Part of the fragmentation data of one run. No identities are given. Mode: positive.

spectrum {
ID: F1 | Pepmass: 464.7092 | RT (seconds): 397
# mass/charge	intensity (%)
89.0593	100
71.0850	27
62.9287	23
69.0695	22
133.0851	22
60.0806	19
81.0694	19
67.0540	19
95.0851	16
73.0281	16
73.0646	15
87.0434	14
91.0538	13
83.0854	13
}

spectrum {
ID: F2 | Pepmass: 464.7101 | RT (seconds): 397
# mass/charge	intensity (%)
89.0593	100
62.9286	23
133.0861	22
71.0856	21
69.0697	20
95.0847	16
67.0538	16
87.0438	14
81.0693	14
83.0849	14
60.0805	14
73.0279	13
71.0489	13
73.0644	12
}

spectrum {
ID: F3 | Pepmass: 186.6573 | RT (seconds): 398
# mass/charge	intensity (%)
89.0593	100
71.0849	23
62.9286	21
67.0540	20
133.0856	19
69.0694	18
95.0850	16
81.0696	15
73.0282	13
83.0851	12
60.0807	12
87.0439	11
85.1004	11
70.0650	10
}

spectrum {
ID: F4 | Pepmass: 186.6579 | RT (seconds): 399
# mass/charge	intensity (%)
89.0593	100
71.0855	22
62.9285	21
69.0694	19
133.0854	19
67.0536	16
95.0853	15
81.0693	15
83.0854	13
109.1005	13
71.0488	12
73.0282	12
85.1009	12
87.0437	12
}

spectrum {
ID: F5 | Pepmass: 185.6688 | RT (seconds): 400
# mass/charge	intensity (%)
89.0595	100
71.0851	20
62.9286	18
69.0696	16
133.0854	15
95.0847	14
81.0695	13
67.0537	11
73.0279	10
85.1007	10
83.0852	9
109.1005	9
70.0643	9
87.0437	9
}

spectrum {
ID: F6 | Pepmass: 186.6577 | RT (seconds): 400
# mass/charge	intensity (%)
89.0595	100
71.0851	20
62.9287	19
95.0849	15
81.0691	15
133.0858	15
69.0696	14
73.0280	12
67.0542	10
85.1009	10
87.0437	10
60.0804	9
91.0539	9
83.0851	8
}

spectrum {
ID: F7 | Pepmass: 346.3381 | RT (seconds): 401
# mass/charge	intensity (%)
89.0594	100
71.0851	22
62.9285	21
133.0851	18
87.0436	16
67.0536	16
69.0697	15
81.0691	15
95.0847	13
109.1000	11
73.0282	11
85.1007	10
83.0853	10
64.9267	9
}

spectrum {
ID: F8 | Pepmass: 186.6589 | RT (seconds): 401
# mass/charge	intensity (%)
89.0593	100
71.0853	19
62.9284	19
81.0692	16
133.0860	16
67.0538	16
95.0851	14
87.0435	11
69.0694	11
83.0850	11
85.1007	11
73.0282	10
91.0542	9
64.9267	8
}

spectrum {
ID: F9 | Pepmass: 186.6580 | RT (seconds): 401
# mass/charge	intensity (%)
89.0594	100
71.0854	21
69.0697	19
62.9287	18
133.0853	17
81.0697	16
95.0851	14
67.0535	13
109.1009	11
91.0540	11
83.0849	10
87.0436	9
85.1007	9
79.0542	8
}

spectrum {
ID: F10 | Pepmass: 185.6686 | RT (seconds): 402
# mass/charge	intensity (%)
89.0595	100
71.0853	23
62.9287	22
133.0858	16
81.0693	15
69.0697	13
95.0855	12
67.0541	11
73.0279	11
83.0851	11
87.0435	10
91.0542	10
64.9269	9
70.0650	9
}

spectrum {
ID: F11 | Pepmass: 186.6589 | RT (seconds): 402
# mass/charge	intensity (%)
89.0595	100
71.0853	24
62.9287	21
67.0540	18
133.0860	17
81.0693	16
69.0697	16
95.0847	15
87.0435	12
73.0279	11
109.1006	11
83.0851	11
64.9268	10
91.0541	9
}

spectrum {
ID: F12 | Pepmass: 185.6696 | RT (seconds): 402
# mass/charge	intensity (%)
89.0594	100
71.0848	21
62.9286	18
81.0694	16
133.0853	16
69.0693	16
95.0846	16
67.0539	15
109.1004	12
85.1005	12
87.0441	11
73.0278	11
83.0847	11
70.0653	10
}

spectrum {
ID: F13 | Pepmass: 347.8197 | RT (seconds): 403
# mass/charge	intensity (%)
89.0594	100
71.0850	27
62.9286	21
69.0697	19
95.0853	18
67.0539	17
81.0694	15
133.0857	15
83.0849	13
85.1010	11
91.0539	11
109.1002	10
64.9269	10
73.0282	10
}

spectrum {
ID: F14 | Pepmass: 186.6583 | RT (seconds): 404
# mass/charge	intensity (%)
89.0593	100
71.0852	31
62.9285	22
95.0850	20
69.0695	18
67.0539	18
81.0694	17
133.0860	15
83.0851	15
87.0435	14
109.1002	13
93.0696	11
73.0282	11
79.0540	11
}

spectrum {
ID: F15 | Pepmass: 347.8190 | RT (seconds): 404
# mass/charge	intensity (%)
89.0593	100
71.0852	28
62.9286	26
69.0694	23
95.0848	18
81.0694	18
133.0869	17
67.0538	16
109.1002	13
83.0851	13
73.0279	11
85.1010	11
70.0654	11
77.0381	11
}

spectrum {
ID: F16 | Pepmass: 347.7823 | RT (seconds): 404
# mass/charge	intensity (%)
89.0507	100
71.0783	28
62.9225	25
81.0613	20
69.0628	19
95.0757	19
67.0470	18
133.0726	14
109.0900	12
70.0586	11
83.0772	11
87.0351	11
64.9206	11
93.0601	11
}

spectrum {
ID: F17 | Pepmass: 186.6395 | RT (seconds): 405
# mass/charge	intensity (%)
89.0505	100
71.0781	30
62.9223	26
67.0473	21
81.0614	20
95.0754	18
109.0894	17
69.0626	17
133.0725	15
83.0769	13
91.0444	13
85.0924	12
64.9202	12
87.0349	11
}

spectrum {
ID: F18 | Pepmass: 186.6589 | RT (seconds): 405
# mass/charge	intensity (%)
89.0595	100
71.0852	28
62.9284	27
81.0695	23
95.0855	20
69.0695	20
83.0853	19
67.0539	19
133.0853	17
109.1007	16
77.0384	15
91.0539	15
87.0434	15
85.1004	14
}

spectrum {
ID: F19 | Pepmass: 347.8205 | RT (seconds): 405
# mass/charge	intensity (%)
89.0593	100
62.9287	31
71.0851	30
95.0848	23
81.0693	22
69.0696	21
67.0540	20
133.0862	15
85.1006	15
83.0850	15
64.9270	14
73.0281	12
109.1006	12
87.0441	12
}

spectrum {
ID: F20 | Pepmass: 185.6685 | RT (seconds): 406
# mass/charge	intensity (%)
89.0594	100
71.0852	34
62.9286	30
81.0692	24
67.0538	22
69.0699	21
95.0848	20
133.0854	18
83.0850	17
85.1007	16
77.0383	16
73.0280	13
91.0539	13
70.0653	13
}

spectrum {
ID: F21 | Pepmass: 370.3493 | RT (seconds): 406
# mass/charge	intensity (%)
89.0593	100
62.9285	36
71.0855	33
81.0694	25
67.0535	22
95.0848	22
69.0693	19
133.0866	17
73.0284	16
64.9270	16
85.1003	16
91.0540	15
109.1003	15
87.0437	14
}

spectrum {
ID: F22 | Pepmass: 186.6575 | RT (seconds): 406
# mass/charge	intensity (%)
89.0594	100
62.9285	35
71.0851	32
81.0695	24
95.0850	24
69.0695	23
67.0539	20
133.0858	17
79.0541	15
87.0434	14
73.0283	14
64.9262	13
70.0646	13
91.0545	13
}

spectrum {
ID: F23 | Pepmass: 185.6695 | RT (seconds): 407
# mass/charge	intensity (%)
89.0592	100
71.0849	39
62.9288	33
69.0695	26
67.0539	24
95.0851	22
81.0691	21
77.0382	18
83.0852	17
85.1008	17
91.0539	16
133.0857	16
109.1006	16
70.0655	14
}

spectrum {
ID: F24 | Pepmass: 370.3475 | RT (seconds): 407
# mass/charge	intensity (%)
89.0592	100
71.0852	35
62.9285	29
69.0697	24
81.0695	22
95.0847	22
85.1003	19
67.0541	17
133.0851	16
64.9270	16
109.1001	15
87.0434	15
73.0282	14
83.0850	14
}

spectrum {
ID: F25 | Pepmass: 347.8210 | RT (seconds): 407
# mass/charge	intensity (%)
89.0595	100
71.0852	44
62.9287	43
69.0693	34
81.0694	30
95.0851	22
109.1009	20
87.0437	19
77.0383	18
67.0539	18
133.0856	18
83.0851	17
71.0487	16
70.0647	15
}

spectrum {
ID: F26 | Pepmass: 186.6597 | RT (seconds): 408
# mass/charge	intensity (%)
89.0593	100
71.0851	37
62.9286	36
69.0695	25
95.0849	24
81.0696	24
67.0542	22
83.0849	21
85.1005	17
91.0537	17
77.0380	16
133.0862	16
64.9267	15
87.0435	15
}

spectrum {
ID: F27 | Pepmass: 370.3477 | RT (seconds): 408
# mass/charge	intensity (%)
89.0594	100
71.0851	35
62.9285	34
69.0695	28
81.0694	27
67.0538	25
95.0843	22
83.0848	17
133.0861	16
79.0541	16
85.1008	15
73.0280	15
64.9267	14
109.1006	14
}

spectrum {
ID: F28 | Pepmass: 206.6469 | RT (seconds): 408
# mass/charge	intensity (%)
89.0592	100
62.9284	38
71.0850	36
69.0693	30
81.0693	29
95.0846	25
133.0858	24
67.0538	22
73.0281	18
109.1005	17
85.1006	16
83.0850	16
70.0652	15
97.0999	15
}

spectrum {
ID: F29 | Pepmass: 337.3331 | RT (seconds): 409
# mass/charge	intensity (%)
89.0593	100
71.0853	41
62.9287	37
81.0695	28
69.0694	24
67.0536	23
95.0851	21
91.0538	19
109.1009	18
79.0536	18
133.0858	16
83.0850	16
60.0807	15
64.9268	15
}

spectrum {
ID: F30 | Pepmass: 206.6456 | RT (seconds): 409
# mass/charge	intensity (%)
89.0592	100
71.0850	50
62.9287	45
69.0694	34
81.0694	30
67.0543	27
95.0846	25
85.1011	21
77.0380	21
91.0541	21
133.0854	20
83.0851	20
64.9267	19
87.0435	17
}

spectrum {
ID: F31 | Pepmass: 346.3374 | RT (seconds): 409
# mass/charge	intensity (%)
89.0592	100
62.9284	39
71.0851	35
69.0696	29
67.0535	28
81.0690	26
83.0851	25
95.0851	24
109.1005	19
79.0535	17
77.0383	16
64.9266	16
93.0690	16
91.0539	16
}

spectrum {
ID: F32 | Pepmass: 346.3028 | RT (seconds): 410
# mass/charge	intensity (%)
89.0504	100
62.9222	40
71.0781	38
81.0614	28
95.0756	28
69.0626	28
67.0472	26
83.0765	22
85.0920	19
77.0309	18
109.0896	16
91.0448	15
133.0720	15
64.9205	14
}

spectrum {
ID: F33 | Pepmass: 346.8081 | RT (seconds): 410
# mass/charge	intensity (%)
89.0594	100
71.0851	48
62.9285	42
95.0847	35
69.0694	30
81.0696	28
67.0538	23
77.0380	21
85.1007	20
91.0538	20
64.9266	19
133.0854	19
70.0650	18
83.0849	18
}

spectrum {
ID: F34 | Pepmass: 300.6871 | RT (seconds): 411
# mass/charge	intensity (%)
89.0594	100
62.9287	43
71.0852	41
67.0541	32
95.0850	31
81.0696	29
69.0695	25
83.0849	19
85.1008	18
91.0538	17
109.1006	16
70.0652	16
133.0856	16
93.0693	16
}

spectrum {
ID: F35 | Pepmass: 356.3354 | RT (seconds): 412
# mass/charge	intensity (%)
89.0592	100
62.9287	52
71.0853	42
95.0853	35
69.0697	32
81.0694	32
67.0538	31
83.0854	28
77.0385	26
109.1005	21
79.0539	20
85.1006	19
60.0802	19
87.0435	19
}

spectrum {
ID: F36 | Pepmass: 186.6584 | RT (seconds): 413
# mass/charge	intensity (%)
89.0594	100
62.9287	45
71.0854	45
69.0697	33
67.0539	30
81.0691	30
95.0850	28
83.0852	23
91.0539	20
85.1009	20
133.0867	20
109.1003	19
79.0539	19
87.0431	18
}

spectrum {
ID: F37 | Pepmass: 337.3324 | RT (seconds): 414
# mass/charge	intensity (%)
89.0593	100
62.9286	54
71.0852	48
67.0536	37
69.0695	34
95.0851	32
81.0695	31
133.0855	21
64.9268	21
109.1007	21
83.0850	20
77.0377	20
70.0656	20
73.0280	18
}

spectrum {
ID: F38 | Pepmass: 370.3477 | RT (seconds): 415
# mass/charge	intensity (%)
89.0592	100
62.9286	51
71.0850	47
81.0695	36
95.0847	34
69.0691	33
67.0536	29
77.0381	25
64.9269	25
83.0849	22
133.0864	21
93.0695	21
85.1003	20
109.1002	20
}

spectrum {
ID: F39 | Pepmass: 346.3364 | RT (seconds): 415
# mass/charge	intensity (%)
89.0595	100
62.9285	55
71.0852	53
69.0695	38
67.0536	34
95.0851	32
81.0693	32
83.0851	30
64.9269	26
77.0383	23
109.0999	22
91.0538	20
73.0284	20
133.0856	20
}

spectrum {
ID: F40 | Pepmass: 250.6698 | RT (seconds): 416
# mass/charge	intensity (%)
89.0594	100
62.9283	49
71.0850	48
69.0691	36
81.0695	35
95.0851	35
67.0536	33
60.0440	28
83.0852	25
109.1003	23
77.0380	22
79.0541	20
73.0284	19
64.9265	19
}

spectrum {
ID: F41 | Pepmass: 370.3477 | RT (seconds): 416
# mass/charge	intensity (%)
89.0595	100
62.9287	50
71.0852	47
81.0696	35
69.0694	35
60.0443	34
67.0537	33
95.0851	31
109.1008	25
83.0849	23
91.0539	22
93.0691	21
77.0383	21
70.0651	20
}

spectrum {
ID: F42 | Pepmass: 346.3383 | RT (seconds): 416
# mass/charge	intensity (%)
89.0594	100
62.9287	51
71.0853	42
60.0443	37
95.0848	33
69.0694	31
81.0693	30
67.0540	30
83.0852	23
91.0532	22
70.0659	21
93.0697	21
109.1008	20
64.9268	19
}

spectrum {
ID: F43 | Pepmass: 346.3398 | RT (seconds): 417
# mass/charge	intensity (%)
89.0593	100
62.9286	53
71.0853	53
60.0443	45
81.0694	40
69.0694	38
67.0538	36
95.0851	33
83.0850	24
91.0538	24
133.0856	22
70.0648	21
109.1006	21
77.0382	21
}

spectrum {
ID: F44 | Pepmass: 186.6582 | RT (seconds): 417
# mass/charge	intensity (%)
89.0593	100
62.9287	53
71.0850	45
60.0439	43
69.0696	37
81.0693	32
95.0847	28
67.0533	27
83.0848	23
79.0539	22
109.1007	21
85.1006	20
87.0439	19
133.0852	19
}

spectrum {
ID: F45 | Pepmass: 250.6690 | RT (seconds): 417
# mass/charge	intensity (%)
89.0595	100
62.9286	61
60.0441	60
95.0848	44
71.0849	41
81.0694	39
67.0538	37
69.0693	34
83.0852	27
91.0542	27
109.1004	26
85.1011	25
77.0381	25
64.9270	25
}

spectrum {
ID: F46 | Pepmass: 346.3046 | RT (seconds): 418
# mass/charge	intensity (%)
89.0512	100
62.9228	56
60.0387	51
71.0788	50
67.0477	43
69.0631	40
95.0759	36
81.0621	34
83.0775	27
93.0610	25
91.0455	24
70.0588	24
64.9209	24
77.0312	23
}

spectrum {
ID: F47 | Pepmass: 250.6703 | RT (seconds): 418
# mass/charge	intensity (%)
89.0591	100
62.9285	53
71.0850	51
60.0441	46
95.0849	44
81.0697	42
69.0697	37
67.0537	36
87.0434	25
70.0650	25
64.9268	24
109.1004	23
60.0803	23
77.0380	23
}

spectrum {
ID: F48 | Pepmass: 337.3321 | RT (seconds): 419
# mass/charge	intensity (%)
89.0595	100
62.9287	62
71.0853	43
67.0535	42
69.0698	36
95.0849	35
81.0691	35
60.0441	33
64.9269	28
77.0382	26
91.0541	24
71.0492	23
109.1004	23
70.0653	22
}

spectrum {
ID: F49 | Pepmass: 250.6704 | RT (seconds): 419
# mass/charge	intensity (%)
89.0593	100
62.9289	65
71.0851	52
95.0846	43
69.0695	38
81.0693	38
67.0538	37
60.0442	33
83.0851	29
109.1007	25
87.0438	24
91.0545	24
70.0649	23
64.9265	22
}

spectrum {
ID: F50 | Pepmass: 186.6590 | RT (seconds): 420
# mass/charge	intensity (%)
89.0593	100
62.9288	56
81.0690	46
71.0853	42
95.0849	41
69.0695	38
67.0538	35
109.1005	29
83.0851	26
64.9266	25
60.0447	25
70.0654	25
60.0804	24
71.0487	22
}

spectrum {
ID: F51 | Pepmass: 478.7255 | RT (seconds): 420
# mass/charge	intensity (%)
89.0594	100
62.9287	61
71.0851	51
95.0853	36
69.0697	36
67.0540	34
81.0693	30
91.0536	25
60.0439	25
71.0492	25
77.0380	24
83.0853	24
109.1007	23
85.1007	23
}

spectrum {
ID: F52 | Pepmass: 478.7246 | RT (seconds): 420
# mass/charge	intensity (%)
89.0593	100
62.9285	58
71.0852	53
67.0537	44
95.0851	34
81.0697	32
69.0696	32
91.0539	32
109.1006	29
60.0444	28
83.0853	25
77.0385	25
71.0488	22
70.0646	22
}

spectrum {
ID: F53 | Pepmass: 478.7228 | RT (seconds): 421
# mass/charge	intensity (%)
89.0595	100
62.9286	59
71.0855	58
95.0848	42
67.0538	39
69.0694	38
81.0692	37
83.0851	30
60.0443	27
109.1003	27
64.9269	26
91.0537	24
79.0536	23
71.0486	22
}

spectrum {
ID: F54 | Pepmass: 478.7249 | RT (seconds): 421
# mass/charge	intensity (%)
89.0593	100
62.9285	64
71.0850	54
69.0698	47
81.0695	45
95.0849	35
67.0538	35
83.0851	29
64.9266	28
109.1014	26
71.0487	25
60.0449	25
91.0535	24
79.0539	24
}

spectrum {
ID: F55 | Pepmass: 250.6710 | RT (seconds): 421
# mass/charge	intensity (%)
89.0592	100
62.9285	64
71.0855	55
69.0693	45
67.0540	45
81.0695	44
95.0850	38
60.0447	34
83.0849	33
71.0487	32
70.0651	32
133.0865	31
109.1007	30
77.0383	29
}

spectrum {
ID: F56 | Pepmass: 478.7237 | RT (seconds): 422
# mass/charge	intensity (%)
89.0592	100
62.9284	62
71.0852	47
69.0696	40
95.0850	38
60.0441	35
81.0688	35
67.0535	34
71.0488	29
109.1003	27
83.0850	26
64.9263	25
77.0381	22
70.0653	22
}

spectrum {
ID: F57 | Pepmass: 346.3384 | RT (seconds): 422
# mass/charge	intensity (%)
89.0592	100
62.9287	66
71.0851	65
69.0695	48
67.0540	45
81.0697	44
95.0853	38
60.0440	32
83.0851	32
70.0652	28
77.0381	25
91.0538	25
85.1007	24
79.0538	24
}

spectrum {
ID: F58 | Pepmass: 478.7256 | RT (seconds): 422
# mass/charge	intensity (%)
89.0591	100
62.9289	59
69.0696	45
67.0540	42
71.0853	41
95.0846	32
81.0696	28
109.1001	27
83.0853	26
60.0443	24
79.0541	23
71.0489	23
73.0282	23
91.0532	21
}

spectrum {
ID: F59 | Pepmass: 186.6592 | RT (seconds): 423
# mass/charge	intensity (%)
89.0595	100
62.9285	60
71.0851	52
69.0698	48
95.0849	46
81.0695	45
67.0537	43
83.0851	36
60.0444	33
64.9265	27
109.1004	26
71.0488	25
77.0382	24
93.0691	23
}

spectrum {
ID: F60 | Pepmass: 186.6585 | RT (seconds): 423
# mass/charge	intensity (%)
89.0594	100
62.9286	66
71.0849	55
69.0695	42
95.0847	40
81.0693	40
67.0538	37
60.0442	34
64.9268	30
83.0851	29
79.0540	28
109.1004	26
70.0655	26
87.0433	23
}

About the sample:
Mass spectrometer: 6540 Q-TOF LC/MS
Study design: Each run is a single purified toxin, so there are no biological comparison groups.
Preparation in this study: Purified toxin standards analysed by reverse-phase LC-MS/MS on an Agilent 6540 Q-TOF.
Material: azaspiracid AZA-5
Run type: standard
Project: MetaboLights MTBLS599 - GNPS Marine toxins spectral database for dereplication purpose
Accession: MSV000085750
